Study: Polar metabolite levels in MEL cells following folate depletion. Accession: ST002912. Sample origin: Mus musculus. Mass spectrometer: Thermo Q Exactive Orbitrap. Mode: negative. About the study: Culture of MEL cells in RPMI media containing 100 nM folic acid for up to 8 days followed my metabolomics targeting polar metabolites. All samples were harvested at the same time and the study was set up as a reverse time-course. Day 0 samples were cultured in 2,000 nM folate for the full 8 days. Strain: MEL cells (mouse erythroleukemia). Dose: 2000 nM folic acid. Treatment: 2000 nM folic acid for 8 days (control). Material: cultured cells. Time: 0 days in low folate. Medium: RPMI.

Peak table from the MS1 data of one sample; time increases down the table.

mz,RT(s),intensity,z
185.094,436,5.2e4,-
349.054,439,4.2e5,-
125.900,439,1.6e5,-
116.935,439,1.1e5,-
410.565,439,9.6e4,-
130.932,439,8.0e4,-
212.835,439,7.0e4,-
234.984,439,6.2e4,-
242.080,439,5.2e4,-
269.213,439,4.7e4,-
273.024,439,4.4e4,-
132.930,439,3.8e4,-
223.799,439,3.7e4,-
116.960,441,2.8e5,-
164.058,441,1.1e5,-
238.095,441,1.0e5,-
240.111,441,9.5e4,-
154.015,441,8.0e4,-
369.009,441,7.2e4,-
164.978,441,4.9e4,-
201.077,441,4.1e4,-
187.098,443,3.4e5,-
114.936,443,2.2e5,-
114.052,443,2.0e5,-
217.017,443,1.2e5,-
191.028,443,1.2e5,-
129.024,443,1.2e5,-
290.100,443,9.6e4,-
312.173,443,8.0e4,-
155.047,443,7.7e4,-
122.025,443,6.5e4,-
207.035,443,4.9e4,-
152.036,443,4.4e4,-
131.072,443,4.3e4,-
393.039,443,4.2e4,-
390.038,446,3.3e5,-
114.060,446,1.9e5,-
191.010,446,1.3e5,-
269.249,446,1.1e5,-
281.016,446,1.0e5,-
365.085,446,9.1e4,-
114.015,446,7.9e4,-
156.943,446,7.7e4,-
112.041,446,7.3e4,-
114.097,446,7.2e4,-
114.088,446,6.5e4,-
114.023,446,6.5e4,-
119.067,446,6.4e4,-
423.060,446,6.2e4,-
128.980,446,4.4e4,-
128.970,446,4.3e4,-
86.025,446,3.2e4,-
194.992,448,3.3e5,-
103.999,448,3.3e5,-
373.023,448,2.6e5,-
213.002,448,1.9e5,-
293.998,448,1.8e5,-
125.900,448,1.7e5,-
115.053,448,1.4e5,-
326.189,448,1.2e5,-
142.051,448,1.1e5,-
387.020,448,9.7e4,-
366.041,448,9.4e4,-
256.992,448,9.2e4,-
261.007,448,7.8e4,-
72.970,448,7.6e4,-
389.054,448,7.2e4,-
407.064,448,6.9e4,-
372.027,448,6.5e4,-
267.234,448,5.8e4,-
408.048,448,4.9e4,-
233.155,448,4.9e4,-
117.056,448,4.8e4,-
188.025,448,4.6e4,-
118.999,448,4.6e4,-
257.968,448,4.1e4,-
343.030,448,3.5e4,-
173.082,448,3.3e4,-
118.958,448,3.1e4,-
784.157,450,3.3e5,1
391.573,450,3.3e5,2
390.050,450,2.7e5,-
372.972,450,1.9e5,-
392.049,450,1.1e5,-
318.933,450,8.0e4,-
376.120,450,6.9e4,-
173.027,450,6.6e4,-
371.976,450,5.3e4,-
239.129,450,4.9e4,-
205.160,450,4.4e4,-
321.067,450,4.2e4,-
227.093,450,3.9e4,-
340.205,450,3.6e4,-
93.035,450,3.5e4,-
134.047,452,7.7e4,-
157.051,452,4.6e4,-
125.036,452,4.4e4,-
201.078,452,3.8e4,-
230.079,455,1.0e5,-
137.987,455,5.8e4,-
309.173,455,5.4e4,-
74.025,455,5.4e4,-
129.068,455,4.5e4,-
235.171,455,4.0e4,-
123.057,455,3.9e4,-
303.037,455,3.5e4,-
336.328,457,1.3e5,-
127.898,457,9.5e4,-
151.002,457,5.9e4,-
242.177,457,5.5e4,-
87.045,457,5.4e4,-
156.067,457,5.3e4,-
166.044,457,5.1e4,-
325.042,457,4.8e4,-
300.040,457,4.6e4,-
192.973,457,4.5e4,-
322.051,457,4.5e4,-
221.082,457,4.2e4,-
223.799,457,4.1e4,-
166.997,457,4.0e4,-
228.206,457,3.9e4,-
279.234,457,3.9e4,-
163.113,457,3.9e4,-
293.035,457,3.8e4,-
201.114,457,3.3e4,-
206.047,457,3.1e4,-
151.040,457,3.0e4,-
185.119,457,2.9e4,-
127.052,457,2.9e4,-
202.049,459,4.1e5,1
186.087,459,2.9e5,-
137.941,459,2.0e5,-
232.925,459,1.8e5,-
105.936,459,1.4e5,-
382.064,459,1.3e5,-
94.993,459,1.1e5,-
173.958,459,8.8e4,-
154.948,459,8.5e4,-
107.934,459,8.0e4,-
376.066,459,7.2e4,-
218.023,459,6.0e4,-
354.084,459,5.6e4,-
121.041,459,5.5e4,-
163.041,459,5.2e4,-
152.535,459,4.6e4,-
128.971,459,4.2e4,-
234.043,459,4.2e4,-
135.046,459,4.2e4,-
129.059,459,4.1e4,-
228.051,459,4.0e4,-
419.070,459,3.2e4,-
168.955,459,3.2e4,-
239.202,459,2.8e4,-
176.029,459,2.7e4,-
135.945,462,5.4e5,-
212.076,462,3.5e5,-
96.978,462,3.2e5,-
189.091,462,3.0e5,-
144.976,462,2.8e5,-
261.062,462,2.1e5,-
120.067,462,1.7e5,-
313.005,462,1.1e5,-
212.018,462,1.0e5,-
242.042,462,8.3e4,-
372.095,462,6.3e4,-
236.025,462,5.4e4,-
226.182,462,4.9e4,-
242.221,462,4.6e4,-
213.016,462,4.5e4,-
188.021,462,4.1e4,-
132.031,462,3.8e4,-
312.009,462,3.4e4,-
88.012,462,3.2e4,-
337.332,462,2.8e4,-
384.052,464,4.5e5,-
204.088,464,4.4e5,1
420.146,464,3.4e5,1
167.058,464,6.8e4,-
134.048,464,5.3e4,-
296.027,464,4.6e4,-
126.020,464,4.5e4,-
168.051,464,3.9e4,-
412.111,464,3.9e4,-
113.996,464,3.6e4,-
362.104,466,8.3e4,-
158.083,466,5.2e4,-
166.958,466,5.1e4,-
142.015,466,4.9e4,-
191.108,466,4.7e4,-
433.195,466,4.5e4,-
282.253,466,4.2e4,-
207.015,466,3.9e4,-
216.016,466,2.5e4,-
297.047,469,1.2e5,-
385.053,469,1.2e5,-
149.034,469,7.4e4,-
248.974,469,5.4e4,-
149.046,469,4.8e4,-
140.072,469,4.2e4,-
204.914,469,3.7e4,-
199.062,469,3.2e4,-
162.041,471,7.8e4,-
405.030,471,6.2e4,-
127.077,471,4.6e4,-
120.973,471,4.0e4,-
139.939,471,3.7e4,-
171.030,471,3.5e4,-
219.034,471,3.4e4,-
184.968,471,3.3e4,-
213.078,471,3.0e4,-
503.197,471,2.9e4,-
96.978,473,3.2e5,-
152.981,473,2.9e5,-
122.968,473,2.3e5,-
172.971,473,9.1e4,-
129.024,473,7.8e4,-
305.033,473,7.5e4,-
168.082,473,5.6e4,-
250.948,473,4.6e4,-
272.945,473,3.0e4,-
432.578,473,2.9e4,-
141.020,473,2.6e4,-
90.972,475,4.6e5,-
248.701,475,1.9e5,3
125.900,475,1.6e5,-
381.544,475,1.4e5,-
222.045,475,1.1e5,-
134.048,475,7.2e4,-
131.035,475,7.2e4,-
174.017,475,7.2e4,-
100.041,475,6.5e4,-
259.131,475,5.9e4,-
147.067,475,4.5e4,-
143.035,475,4.1e4,-
93.035,475,4.1e4,-
580.260,475,3.7e4,-
246.978,475,3.7e4,-
113.000,475,3.6e4,-
207.012,475,3.5e4,-
277.182,475,3.5e4,-
189.077,475,3.0e4,-
323.063,475,2.9e4,-
353.037,475,2.9e4,-
190.932,475,2.5e4,-
425.059,478,2.0e5,-
208.047,478,1.0e5,-
145.051,478,7.5e4,-
189.041,478,4.8e4,-
235.122,478,4.6e4,-
173.082,478,3.9e4,-
213.187,478,3.8e4,-
274.982,478,3.5e4,-
194.906,478,3.3e4,-
169.088,478,3.2e4,-
89.793,478,2.7e4,-
344.037,480,1.7e5,2
259.005,480,1.1e5,-
129.024,480,8.6e4,-
830.105,480,8.4e4,-
170.997,480,8.1e4,-
245.044,480,8.1e4,-
127.040,480,7.6e4,-
188.940,480,6.4e4,-
414.542,480,6.2e4,-
369.100,480,5.1e4,-
117.056,480,4.4e4,-
423.041,480,4.3e4,-
257.968,480,4.3e4,-
191.108,480,3.8e4,-
227.093,480,2.5e4,-
337.332,480,2.5e4,-
403.063,480,2.4e4,-
321.047,482,3.1e5,-
232.925,482,1.5e5,-
144.007,482,1.1e5,-
399.101,482,1.1e5,-
364.120,482,9.3e4,-
96.985,482,8.0e4,-
113.025,482,6.0e4,-
216.033,482,6.0e4,-
159.067,482,5.4e4,-
80.012,482,4.6e4,-
381.091,482,4.0e4,-
151.997,482,4.0e4,-
187.062,482,3.8e4,-
185.119,482,3.3e4,-
325.167,482,3.3e4,-
102.028,482,2.7e4,-
274.020,482,2.6e4,-
383.116,485,1.6e5,1
87.020,485,9.2e4,-
402.062,485,8.5e4,-
134.047,485,5.9e4,-
163.062,485,4.9e4,-
379.071,485,4.4e4,-
231.013,485,4.4e4,-
157.051,485,3.9e4,-
86.025,485,3.8e4,-
91.040,485,3.3e4,-
128.981,485,2.7e4,-
179.057,487,5.2e4,-
170.083,487,4.2e4,-
129.039,487,4.2e4,-
138.988,487,3.8e4,-
112.041,487,3.8e4,-
242.177,487,3.2e4,-
203.093,487,2.9e4,-
217.072,487,2.9e4,-
234.043,487,2.6e4,-
161.046,489,9.9e4,-
196.075,489,6.6e4,-
138.942,489,6.2e4,-
258.922,489,6.1e4,-
173.046,489,4.1e4,-
118.023,489,3.9e4,-
100.988,489,3.8e4,-
168.955,489,3.7e4,-
130.932,489,3.6e4,-
163.113,489,3.2e4,-
190.950,489,2.8e4,-
365.056,489,2.5e4,-
171.078,492,1.2e5,-
207.014,492,4.7e4,-
221.155,492,4.0e4,-
99.020,492,3.6e4,-
199.098,492,2.4e4,-
215.013,494,7.8e4,-
116.929,494,7.7e4,-
94.978,494,6.0e4,-
109.041,494,5.1e4,-
123.057,494,4.6e4,-
242.115,494,4.1e4,-
192.973,494,3.8e4,-
142.015,494,3.6e4,-
403.063,494,3.4e4,-
235.171,494,3.1e4,-
164.039,496,1.7e5,-
173.082,496,1.4e5,-
380.048,496,8.4e4,-
363.022,496,7.4e4,-
143.035,496,6.4e4,-
131.072,496,4.6e4,-
211.098,496,3.8e4,-
146.025,496,3.5e4,-
293.014,496,3.5e4,-
137.987,496,3.4e4,-
118.999,496,3.0e4,-
162.013,496,3.0e4,-
371.976,496,2.9e4,-
176.029,496,2.9e4,-
401.059,499,5.2e5,-
90.972,499,5.1e5,-
111.020,499,4.6e5,-
96.978,499,2.9e5,-
243.028,499,2.5e5,-
286.105,499,9.0e4,-
398.059,499,7.6e4,-
74.025,499,6.4e4,-
243.063,499,6.4e4,-
204.016,499,6.2e4,-
170.053,499,5.6e4,-
124.041,499,5.4e4,-
221.082,499,4.4e4,-
322.051,499,4.3e4,-
216.063,499,4.2e4,-
250.987,499,4.2e4,-
112.936,499,3.8e4,-
152.036,499,3.8e4,-
88.012,499,3.7e4,-
257.968,499,3.4e4,-
277.145,499,3.3e4,-
281.152,499,3.2e4,-
184.062,499,3.1e4,-
190.933,499,2.5e4,-
95.980,501,4.5e5,-
218.031,501,4.0e5,-
133.015,501,2.7e5,-
172.002,501,2.6e5,-
304.116,501,2.4e5,-
156.944,501,1.2e5,-
245.115,501,8.5e4,-
140.979,501,6.0e4,-
134.048,501,5.3e4,-
113.036,501,4.5e4,-
164.981,501,4.5e4,-
201.052,501,4.1e4,-
250.948,501,4.1e4,-
369.009,501,4.1e4,-
128.971,501,3.8e4,-
325.019,501,3.7e4,-
154.015,501,3.3e4,-
255.013,501,2.8e4,-
96.970,503,3.8e5,-
378.099,503,2.1e5,-
202.073,503,1.5e5,-
188.546,503,1.2e5,-
337.042,503,1.1e5,-
325.042,503,1.1e5,-
160.950,503,1.0e5,-
80.965,503,8.5e4,-
